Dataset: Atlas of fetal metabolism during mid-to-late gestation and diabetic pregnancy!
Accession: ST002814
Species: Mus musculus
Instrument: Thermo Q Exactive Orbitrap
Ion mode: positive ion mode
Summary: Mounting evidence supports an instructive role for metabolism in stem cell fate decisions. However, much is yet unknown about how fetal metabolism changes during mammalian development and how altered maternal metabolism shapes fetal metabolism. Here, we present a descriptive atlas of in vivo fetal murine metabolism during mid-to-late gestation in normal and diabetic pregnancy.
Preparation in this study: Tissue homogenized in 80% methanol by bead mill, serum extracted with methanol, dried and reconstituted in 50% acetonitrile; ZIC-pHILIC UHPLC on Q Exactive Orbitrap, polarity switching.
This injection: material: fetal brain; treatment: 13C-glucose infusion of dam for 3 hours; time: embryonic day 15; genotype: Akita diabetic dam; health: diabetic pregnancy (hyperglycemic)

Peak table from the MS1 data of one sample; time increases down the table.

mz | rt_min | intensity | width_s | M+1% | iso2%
147.1334 | 12.50 | 1.8e5 | 16 | 9 | -
147.1073 | 12.50 | 1.6e5 | 26 | - | -
276.0705 | 12.50 | 1.6e5 | 19 | 9 | -
212.0612 | 12.50 | 1.4e5 | 30 | 9 | -
212.0142 | 12.50 | 1.2e5 | 63 | - | -
194.0443 | 12.50 | 1.1e5 | 16 | - | -
286.0549 | 12.50 | 1.0e5 | 19 | 21 | -
213.0938 | 12.50 | 8.6e4 | 53 | - | -
212.0549 | 12.50 | 8.1e4 | 20 | - | -
687.1091 | 12.50 | 7.9e4 | 26 | - | -
986.1934 | 12.50 | 7.7e4 | 16 | 41 | -
258.0600 | 12.50 | 7.4e4 | 16 | - | -
681.0998 | 12.50 | 6.5e4 | 20 | 34 | -
679.2679 | 12.50 | 6.0e4 | 19 | - | -
533.1632 | 12.50 | 5.5e4 | 26 | 26 | -
212.1243 | 12.50 | 5.2e4 | 33 | - | -
73.9025 | 12.50 | 4.6e4 | 20 | - | -
981.2403 | 12.50 | 3.3e4 | 16 | - | -
130.0498 | 12.50 | 3.3e4 | 39 | - | -
643.1443 | 12.50 | 3.2e4 | 16 | - | -
80.5182 | 12.50 | 2.6e4 | 20 | - | -
935.3545 | 12.50 | 2.6e4 | 13 | - | -
546.1583 | 12.50 | 2.5e4 | 16 | - | -
467.9172 | 12.50 | 2.1e4 | 16 | - | -
129.0172 | 12.50 | 2.1e4 | 16 | - | -
112.0757 | 12.50 | 2.0e4 | 30 | - | -
262.0499 | 12.50 | 1.8e4 | 29 | - | -
87.0068 | 12.50 | 1.8e4 | 13 | - | -
439.2095 | 12.50 | 1.8e4 | 23 | - | -
73.3519 | 12.50 | 1.8e4 | 13 | - | -
74.0236 | 12.50 | 1.6e4 | 46 | - | -
344.0360 | 12.50 | 1.6e4 | 20 | - | -
166.0493 | 12.50 | 1.3e4 | 36 | - | -
201.1117 | 12.50 | 1.2e4 | 57 | - | -
158.0960 | 12.50 | 1.1e4 | 178 | - | -
104.0434 | 12.50 | 1.0e4 | 50 | - | -
206.1020 | 12.50 | 9.4e3 | 101 | - | -
222.0394 | 12.50 | 8.3e3 | 13 | - | -
212.0861 | 12.55 | 1.2e5 | 40 | - | -
256.1647 | 12.55 | 1.2e5 | 606 | - | -
492.1812 | 12.55 | 1.1e5 | 16 | - | -
147.1296 | 12.55 | 9.8e4 | 13 | - | -
353.1179 | 12.55 | 8.1e4 | 20 | - | -
367.1336 | 12.55 | 6.8e4 | 20 | - | -
571.1185 | 12.55 | 4.1e4 | 20 | - | -
177.1019 | 12.55 | 3.4e4 | 36 | - | -
160.0752 | 12.55 | 3.1e4 | 32 | - | -
240.0495 | 12.55 | 2.9e4 | 26 | - | -
506.1276 | 12.55 | 2.8e4 | 29 | - | -
212.1142 | 12.55 | 2.6e4 | 46 | - | -
216.6313 | 12.55 | 2.4e4 | 20 | - | -
876.2116 | 12.55 | 2.3e4 | 13 | - | -
233.1490 | 12.55 | 2.0e4 | 26 | - | -
567.2487 | 12.55 | 1.9e4 | 17 | - | -
176.0337 | 12.55 | 1.8e4 | 13 | - | -
813.2090 | 12.55 | 1.7e4 | 20 | - | -
710.2187 | 12.55 | 1.6e4 | 26 | - | -
246.1387 | 12.55 | 1.6e4 | 20 | - | -
827.1964 | 12.55 | 1.4e4 | 17 | - | -
621.0657 | 12.55 | 1.3e4 | 66 | - | -
114.0550 | 12.55 | 1.2e4 | 139 | - | -
177.0544 | 12.55 | 1.1e4 | 47 | - | -
104.0594 | 12.55 | 1.1e4 | 54 | - | -
277.1984 | 12.55 | 1.0e4 | 208 | - | -
154.0860 | 12.55 | 1.0e4 | 39 | - | -
242.1572 | 12.55 | 1.0e4 | 143 | - | -
216.1228 | 12.55 | 9.2e3 | 40 | - | -
214.0072 | 12.55 | 8.0e3 | 30 | - | -
212.1051 | 12.61 | 1.2e5 | 60 | - | -
152.0470 | 12.61 | 1.1e5 | 818 | - | -
254.1694 | 12.61 | 7.6e4 | 26 | 23 | -
174.1234 | 12.61 | 6.4e4 | 20 | - | -
385.0716 | 12.61 | 6.2e4 | 29 | 25 | -
322.1338 | 12.61 | 5.5e4 | 23 | - | -
212.1374 | 12.61 | 4.8e4 | 26 | - | -
322.0916 | 12.61 | 4.8e4 | 17 | - | -
401.0489 | 12.61 | 4.0e4 | 29 | - | -
321.9177 | 12.61 | 3.9e4 | 26 | - | -
492.1388 | 12.61 | 3.6e4 | 29 | - | -
123.5943 | 12.61 | 3.1e4 | 23 | - | -
256.1753 | 12.61 | 2.8e4 | 26 | - | -
147.0858 | 12.61 | 2.6e4 | 33 | - | -
342.2013 | 12.61 | 1.8e4 | 33 | - | -
621.3169 | 12.61 | 1.6e4 | 63 | - | -
344.2268 | 12.61 | 1.6e4 | 29 | - | -
703.0793 | 12.61 | 1.5e4 | 13 | - | -
164.0914 | 12.61 | 1.2e4 | 225 | - | -
104.0993 | 12.61 | 1.2e4 | 60 | - | -
253.1468 | 12.61 | 1.0e4 | 101 | - | -
447.3451 | 12.61 | 8.6e3 | 78 | - | -
348.0714 | 12.61 | 8.5e3 | 26 | - | -
186.1121 | 12.61 | 8.1e3 | 140 | - | -
212.1773 | 12.66 | 1.5e5 | 39 | 8 | -
229.1540 | 12.66 | 4.5e4 | 33 | - | -
382.1994 | 12.66 | 2.5e4 | 36 | - | -
247.1776 | 12.66 | 2.2e4 | 23 | - | -
246.2836 | 12.66 | 2.2e4 | 23 | - | -
382.0136 | 12.66 | 1.8e4 | 32 | - | -
464.0167 | 12.66 | 9.4e3 | 13 | - | -
315.1574 | 12.72 | 1.3e5 | 43 | 10 | -
366.0396 | 12.72 | 1.0e5 | 39 | - | -
250.0502 | 12.72 | 9.6e4 | 133 | - | -
407.0535 | 12.72 | 1.9e4 | 36 | - | -
464.0028 | 12.72 | 1.6e4 | 23 | - | -
300.1941 | 12.72 | 1.5e4 | 47 | - | -
128.0705 | 12.72 | 1.5e4 | 43 | - | -
246.0801 | 12.72 | 1.4e4 | 23 | - | -
284.1960 | 12.72 | 1.3e4 | 180 | - | -
459.0481 | 12.72 | 1.1e4 | 13 | - | -
207.0505 | 12.72 | 1.1e4 | 17 | - | -
442.0212 | 12.72 | 1.1e4 | 13 | - | -
462.2461 | 12.72 | 1.1e4 | 13 | - | -
141.0908 | 12.72 | 9.5e3 | 138 | - | -
392.2862 | 12.72 | 7.1e3 | 337 | - | -
388.0214 | 12.77 | 2.7e4 | 24 | - | -
363.0455 | 12.77 | 2.3e4 | 20 | - | -
212.0745 | 12.77 | 1.8e4 | 71 | - | -
185.0683 | 12.77 | 1.6e4 | 17 | - | -
337.1811 | 12.77 | 1.1e4 | 13 | - | -
359.1629 | 12.77 | 1.0e4 | 13 | - | -
226.1069 | 12.77 | 7.8e3 | 23 | - | -
134.0808 | 12.77 | 7.1e3 | 323 | - | -
191.0763 | 12.83 | 1.2e5 | 23 | - | -
266.0779 | 12.83 | 1.5e4 | 20 | - | -
175.1101 | 12.88 | 1.8e5 | 17 | - | -
175.1073 | 12.88 | 5.5e4 | 27 | - | -
175.1014 | 12.88 | 3.5e4 | 33 | - | -
231.0689 | 12.88 | 2.7e4 | 20 | - | -
289.0528 | 12.88 | 1.4e4 | 23 | - | -
249.0665 | 12.88 | 1.4e4 | 24 | - | -
710.2193 | 12.88 | 1.4e4 | 44 | - | -
124.0411 | 12.88 | 1.4e4 | 408 | - | -
710.0758 | 12.88 | 1.4e4 | 44 | - | -
218.1381 | 12.88 | 8.9e3 | 95 | - | -
153.0504 | 12.88 | 6.5e3 | 61 | - | -
386.2056 | 12.94 | 1.9e5 | 27 | 17 | -
175.1248 | 12.94 | 1.3e5 | 27 | - | -
175.1418 | 12.94 | 1.2e5 | 40 | 12 | -
212.1733 | 12.94 | 5.9e4 | 63 | - | -
70.0651 | 12.94 | 4.2e4 | 17 | - | -
187.1075 | 12.94 | 8.2e3 | 103 | - | -
264.1584 | 12.94 | 7.2e3 | 317 | - | -
147.1684 | 12.94 | 7.1e3 | 20 | - | -
158.0921 | 13.00 | 1.5e5 | 30 | 7 | -
219.0823 | 13.00 | 1.1e5 | 24 | 10 | -
238.1142 | 13.00 | 4.9e4 | 27 | - | -
180.0440 | 13.00 | 3.9e4 | 315 | - | -
349.2295 | 13.00 | 3.3e4 | 17 | - | -
130.0974 | 13.00 | 2.5e4 | 30 | - | -
295.0768 | 13.00 | 2.5e4 | 20 | - | -
371.2113 | 13.00 | 2.4e4 | 17 | - | -
213.0743 | 13.00 | 2.3e4 | 27 | - | -
259.0746 | 13.00 | 1.8e4 | 24 | - | -
125.0378 | 13.00 | 1.5e4 | 418 | - | -
179.0901 | 13.00 | 1.4e4 | 20 | - | -
157.1082 | 13.00 | 1.0e4 | 34 | - | -
621.5672 | 13.00 | 9.9e3 | 51 | - | -
87.0788 | 13.00 | 8.9e3 | 24 | - | -
217.0815 | 13.00 | 8.8e3 | 330 | - | -
178.9858 | 13.00 | 8.7e3 | 79 | - | -
229.1989 | 13.00 | 8.4e3 | 202 | - | -
185.1168 | 13.00 | 8.2e3 | 233 | - | -
180.1015 | 13.00 | 7.3e3 | 82 | - | -
188.0915 | 13.00 | 6.5e3 | 320 | - | -
175.1449 | 13.05 | 2.1e5 | 20 | 7 | -
164.0665 | 13.05 | 1.8e5 | 429 | 5 | -
175.1110 | 13.05 | 1.7e5 | 30 | - | -
89.1077 | 13.05 | 1.2e5 | 91 | - | -
123.0403 | 13.05 | 1.1e5 | 219 | - | -
175.1366 | 13.05 | 5.2e4 | 24 | - | -
175.1039 | 13.05 | 5.1e4 | 24 | - | -
219.1081 | 13.05 | 4.8e4 | 24 | - | -
257.1521 | 13.05 | 3.6e4 | 30 | - | -
237.0804 | 13.05 | 2.8e4 | 27 | - | -
254.0916 | 13.05 | 2.6e4 | 27 | - | -
253.0956 | 13.05 | 2.0e4 | 33 | - | -
176.1827 | 13.05 | 1.9e4 | 17 | - | -
212.1190 | 13.05 | 1.8e4 | 40 | - | -
621.4424 | 13.05 | 1.4e4 | 14 | - | -
317.0588 | 13.05 | 1.4e4 | 20 | - | -
391.0514 | 13.05 | 1.4e4 | 24 | - | -
235.0559 | 13.05 | 1.4e4 | 20 | - | -
277.0723 | 13.05 | 1.3e4 | 20 | - | -
408.1873 | 13.05 | 1.0e4 | 20 | - | -
428.0353 | 13.05 | 9.3e3 | 64 | - | -
342.1689 | 13.05 | 8.9e3 | 64 | - | -
202.1067 | 13.05 | 8.8e3 | 152 | - | -
192.1670 | 13.05 | 8.4e3 | 106 | - | -
240.1702 | 13.05 | 8.1e3 | 244 | - | -
160.1077 | 13.05 | 6.6e3 | 285 | - | -
175.0588 | 13.11 | 2.2e5 | 20 | - | -
175.1817 | 13.11 | 2.1e5 | 37 | 7 | -
255.0968 | 13.11 | 8.3e4 | 37 | 12 | -
175.1339 | 13.11 | 4.5e4 | 27 | - | -
203.0062 | 13.11 | 2.6e4 | 170 | - | -
332.0527 | 13.11 | 9.1e3 | 75 | - | -
118.1002 | 13.11 | 8.3e3 | 220 | - | -
171.1720 | 13.11 | 7.5e3 | 93 | - | -
182.1172 | 13.11 | 6.4e3 | 44 | - | -
232.1173 | 13.11 | 5.7e3 | 307 | - | -
175.1283 | 13.16 | 9.8e4 | 33 | - | -
175.1491 | 13.16 | 3.6e4 | 33 | - | -
218.9837 | 13.16 | 1.3e4 | 240 | - | -
391.9594 | 13.16 | 9.5e3 | 111 | - | -
176.9612 | 13.16 | 8.5e3 | 58 | - | -
157.1220 | 13.16 | 8.0e3 | 371 | - | -
454.8680 | 13.16 | 7.7e3 | 275 | - | -
370.2324 | 13.16 | 6.7e3 | 331 | - | -
117.0740 | 13.16 | 6.2e3 | 24 | - | -
394.1879 | 13.16 | 6.0e3 | 27 | - | -
142.9478 | 13.22 | 5.5e4 | 219 | - | -
354.0347 | 13.22 | 8.3e3 | 97 | - | -
187.0960 | 13.22 | 6.1e3 | 327 | - | -
165.0671 | 13.28 | 2.0e4 | 412 | - | -
242.9987 | 13.28 | 1.2e4 | 161 | - | -
164.0081 | 13.28 | 9.7e3 | 114 | - | -
186.9115 | 13.28 | 7.9e3 | 65 | - | -
183.1014 | 13.28 | 6.8e3 | 310 | - | -
244.0328 | 13.28 | 5.2e3 | 48 | - | -
220.9246 | 13.33 | 1.8e4 | 164 | - | -
201.9725 | 13.33 | 1.3e4 | 167 | - | -
118.0724 | 13.33 | 8.5e3 | 153 | - | -
82.0142 | 13.33 | 8.1e3 | 302 | - | -
244.9324 | 13.33 | 7.4e3 | 279 | - | -
103.1232 | 13.33 | 6.3e3 | 280 | - | -
260.0099 | 13.33 | 6.2e3 | 34 | - | -
167.1063 | 13.33 | 5.9e3 | 279 | - | -
103.0869 | 13.33 | 5.3e3 | 119 | - | -
320.2169 | 13.39 | 1.7e4 | 44 | - | -
189.1212 | 13.39 | 1.1e4 | 34 | - | -
180.9037 | 13.39 | 7.9e3 | 136 | - | -
140.9588 | 13.39 | 6.0e3 | 290 | - | -
210.1851 | 13.39 | 4.8e3 | 80 | - | -
451.1180 | 13.45 | 8.7e4 | 20 | 20 | 10
473.1001 | 13.45 | 4.2e4 | 20 | - | -
166.0641 | 13.45 | 2.8e4 | 322 | - | -
189.1071 | 13.45 | 2.4e4 | 14 | - | -
257.1487 | 13.45 | 2.3e4 | 227 | - | -
223.9538 | 13.45 | 1.4e4 | 230 | - | -
495.0828 | 13.45 | 9.1e3 | 14 | - | -
117.0659 | 13.45 | 9.1e3 | 358 | - | -
173.1165 | 13.45 | 7.9e3 | 334 | - | -
193.0014 | 13.45 | 7.1e3 | 105 | - | -
462.1446 | 13.45 | 4.5e3 | 55 | - | -
154.0860 | 13.45 | 4.5e3 | 130 | - | -
189.0666 | 13.50 | 4.2e4 | 31 | - | -
189.1240 | 13.50 | 4.2e4 | 17 | - | -
122.0063 | 13.50 | 3.6e4 | 310 | 15 | 17
189.1431 | 13.50 | 2.9e4 | 24 | - | -
400.2219 | 13.50 | 2.1e4 | 24 | - | -
275.0902 | 13.50 | 2.0e4 | 264 | - | -
274.0561 | 13.50 | 1.8e4 | 282 | - | -
189.1415 | 13.50 | 1.6e4 | 27 | - | -
189.1471 | 13.50 | 1.5e4 | 74 | - | -
233.0980 | 13.50 | 1.2e4 | 21 | - | -
96.9576 | 13.50 | 1.1e4 | 310 | - | -
322.9092 | 13.50 | 1.0e4 | 136 | - | -
222.9204 | 13.50 | 8.2e3 | 188 | - | -
128.0817 | 13.50 | 7.0e3 | 24 | - | -
104.0824 | 13.50 | 6.9e3 | 132 | - | -
198.9428 | 13.50 | 6.7e3 | 165 | - | -
190.1313 | 13.56 | 7.4e4 | 24 | - | -
211.1163 | 13.56 | 3.9e4 | 27 | - | -
144.1128 | 13.56 | 3.6e4 | 24 | - | -
291.0677 | 13.56 | 1.3e4 | 272 | - | -
172.1076 | 13.56 | 1.3e4 | 17 | - | -
400.8860 | 13.56 | 1.1e4 | 72 | - | -
166.0860 | 13.56 | 9.2e3 | 134 | - | -
158.9216 | 13.56 | 8.1e3 | 164 | - | -
198.1231 | 13.56 | 7.9e3 | 351 | - | -
242.9067 | 13.56 | 6.0e3 | 56 | - | -
233.1238 | 13.56 | 5.9e3 | 20 | - | -
286.2004 | 13.56 | 5.3e3 | 189 | - | -
340.0277 | 13.56 | 5.2e3 | 168 | - | -
271.2259 | 13.56 | 5.0e3 | 56 | - | -
299.3044 | 13.56 | 4.6e3 | 14 | - | -
189.1253 | 13.62 | 4.0e4 | 24 | - | -
137.9836 | 13.62 | 3.2e4 | 341 | - | -
163.0325 | 13.62 | 2.0e4 | 306 | - | -
217.9494 | 13.62 | 1.2e4 | 255 | - | -
212.0494 | 13.62 | 1.2e4 | 84 | - | -
189.1690 | 13.62 | 9.9e3 | 24 | - | -
396.9126 | 13.62 | 9.0e3 | 279 | - | -
252.1294 | 13.62 | 8.8e3 | 17 | - | -
239.9317 | 13.62 | 8.8e3 | 178 | - | -
215.0157 | 13.62 | 8.5e3 | 198 | - | -
188.9574 | 13.62 | 6.4e3 | 210 | - | -
202.1437 | 13.62 | 6.3e3 | 273 | - | -
151.0863 | 13.62 | 6.1e3 | 303 | - | -
147.1682 | 13.62 | 5.8e3 | 297 | - | -
621.4424 | 13.67 | 8.9e3 | 41 | - | -
170.1286 | 13.67 | 4.8e3 | 49 | - | -
261.9454 | 13.67 | 4.5e3 | 31 | - | -
92.0709 | 13.74 | 6.4e3 | 269 | - | -
226.1794 | 13.79 | 4.3e3 | 63 | - | -
257.9320 | 13.85 | 2.4e5 | 28 | - | -
274.9585 | 13.85 | 7.4e4 | 28 | - | -
279.9140 | 13.85 | 4.0e4 | 28 | - | -
284.8693 | 13.85 | 3.8e4 | 28 | - | -
306.8512 | 13.85 | 1.3e4 | 28 | - | -
325.8956 | 13.85 | 1.2e4 | 28 | - | -
212.1396 | 13.85 | 1.0e4 | 32 | - | -
469.0192 | 13.85 | 7.7e3 | 21 | - | -
320.9273 | 13.85 | 7.6e3 | 21 | - | -
270.1803 | 13.85 | 7.5e3 | 258 | - | -
366.9097 | 13.85 | 6.4e3 | 17 | - | -
399.1433 | 13.85 | 6.2e3 | 168 | - | -
300.8430 | 13.85 | 6.1e3 | 21 | - | -
495.8474 | 13.85 | 5.7e3 | 24 | - | -
344.9276 | 13.85 | 5.7e3 | 14 | - | -
104.0744 | 13.85 | 4.3e3 | 28 | - | -
161.0918 | 13.85 | 4.3e3 | 158 | - | -
174.1486 | 13.85 | 4.1e3 | 45 | - | -
262.8874 | 13.91 | 6.8e4 | 28 | - | -
212.0632 | 13.91 | 4.1e4 | 21 | - | -
278.8612 | 13.91 | 6.4e3 | 14 | - | -
473.9745 | 13.91 | 5.3e3 | 24 | - | -
274.1753 | 13.91 | 5.2e3 | 116 | - | -
213.1230 | 13.91 | 4.7e3 | 109 | - | -
171.1202 | 13.91 | 4.4e3 | 92 | - | -
81.0452 | 13.91 | 4.3e3 | 42 | - | -
261.1202 | 13.96 | 3.3e4 | 314 | - | -
203.0523 | 13.96 | 7.6e3 | 269 | - | -
172.1693 | 13.96 | 6.2e3 | 109 | - | -
161.1282 | 13.96 | 5.9e3 | 62 | - | -
218.9356 | 13.96 | 5.5e3 | 124 | - | -
201.1232 | 13.96 | 5.3e3 | 283 | - | -
212.0717 | 14.02 | 1.1e4 | 66 | - | -
118.1205 | 14.08 | 9.3e3 | 87 | - | -
136.0755 | 14.08 | 5.1e3 | 35 | - | -
91.0544 | 14.08 | 3.9e3 | 32 | - | -
212.1253 | 14.14 | 3.8e4 | 28 | - | -
400.8948 | 14.20 | 1.3e4 | 21 | - | -
342.2010 | 14.20 | 8.1e3 | 116 | - | -
104.0593 | 14.20 | 6.7e3 | 206 | - | -
416.8716 | 14.20 | 5.5e3 | 14 | - | -
468.8570 | 14.20 | 4.7e3 | 21 | - | -
227.1383 | 14.20 | 4.2e3 | 28 | - | -
206.1388 | 14.20 | 4.1e3 | 32 | - | -
239.1483 | 14.20 | 4.0e3 | 35 | - | -
337.8980 | 14.26 | 1.3e5 | 24 | - | -
354.9245 | 14.26 | 1.0e5 | 24 | - | -
359.8799 | 14.26 | 3.4e4 | 24 | - | -
342.8535 | 14.26 | 3.2e4 | 24 | - | -
364.8353 | 14.26 | 2.8e4 | 24 | - | -
386.8169 | 14.26 | 9.5e3 | 32 | - | -
405.8493 | 14.26 | 8.5e3 | 18 | - | -
277.0941 | 14.32 | 8.6e3 | 224 | - | -
104.0672 | 14.32 | 4.3e3 | 113 | - | -
182.1173 | 14.38 | 4.2e3 | 24 | - | -
220.1771 | 14.38 | 3.9e3 | 25 | - | -
146.1174 | 14.49 | 4.8e3 | 21 | - | -
212.1748 | 14.55 | 6.5e4 | 21 | - | -
212.1317 | 14.55 | 3.1e4 | 64 | - | -
171.0881 | 14.55 | 6.3e3 | 144 | - | -
118.0820 | 14.55 | 4.8e3 | 283 | - | -
212.0116 | 14.61 | 6.6e4 | 35 | 7 | -
209.0685 | 14.61 | 3.0e4 | 255 | - | -
118.0523 | 14.61 | 9.2e3 | 338 | - | -
104.0428 | 14.61 | 8.2e3 | 238 | - | -
171.0532 | 14.61 | 5.9e3 | 245 | - | -
199.0143 | 14.61 | 4.4e3 | 39 | - | -
432.8857 | 14.67 | 8.6e3 | 255 | - | -
621.3176 | 14.67 | 6.2e3 | 32 | - | -
212.0665 | 14.73 | 6.7e3 | 28 | - | -
439.8467 | 14.73 | 5.7e3 | 21 | - | -
169.0468 | 14.73 | 4.8e3 | 141 | - | -
153.0505 | 14.73 | 4.7e3 | 46 | - | -
170.1285 | 14.73 | 4.5e3 | 28 | - | -
434.8908 | 14.79 | 2.1e4 | 25 | - | -
212.1146 | 14.79 | 1.3e4 | 18 | - | -
212.0708 | 14.79 | 1.1e4 | 21 | - | -
417.8641 | 14.79 | 7.8e3 | 21 | - | -
274.9307 | 14.79 | 4.4e3 | 103 | - | -
153.1271 | 14.79 | 4.3e3 | 39 | - | -
212.0143 | 14.85 | 6.1e4 | 28 | - | -
212.0779 | 14.85 | 1.1e4 | 154 | - | -
497.8864 | 14.85 | 7.6e3 | 21 | - | -
136.9460 | 14.85 | 5.6e3 | 217 | - | -
156.9903 | 14.85 | 4.6e3 | 50 | - | -
100.0246 | 14.85 | 4.1e3 | 64 | - | -
212.1780 | 14.90 | 7.5e4 | 25 | - | -
193.0944 | 14.90 | 5.5e4 | 272 | 8 | -
118.0907 | 14.90 | 5.2e3 | 85 | - | -
174.1486 | 14.90 | 4.5e3 | 50 | - | -
100.0396 | 14.90 | 4.4e3 | 134 | - | -
212.0906 | 14.97 | 1.1e5 | 28 | - | -
212.1265 | 14.97 | 5.1e4 | 78 | - | -
197.0085 | 14.97 | 1.0e4 | 255 | - | -
118.1202 | 14.97 | 1.0e4 | 196 | - | -
104.0992 | 14.97 | 8.4e3 | 39 | - | -
171.1723 | 14.97 | 7.6e3 | 28 | - | -
121.9730 | 14.97 | 4.2e3 | 42 | - | -
710.0765 | 15.02 | 7.5e3 | 46 | - | -
251.0538 | 15.02 | 4.5e3 | 127 | - | -
146.1173 | 15.02 | 4.1e3 | 18 | - | -
212.1742 | 15.08 | 5.2e4 | 25 | - | -
143.0482 | 15.08 | 6.9e3 | 293 | - | -
142.1224 | 15.08 | 4.4e3 | 85 | - | -
183.0977 | 15.20 | 4.7e3 | 106 | - | -
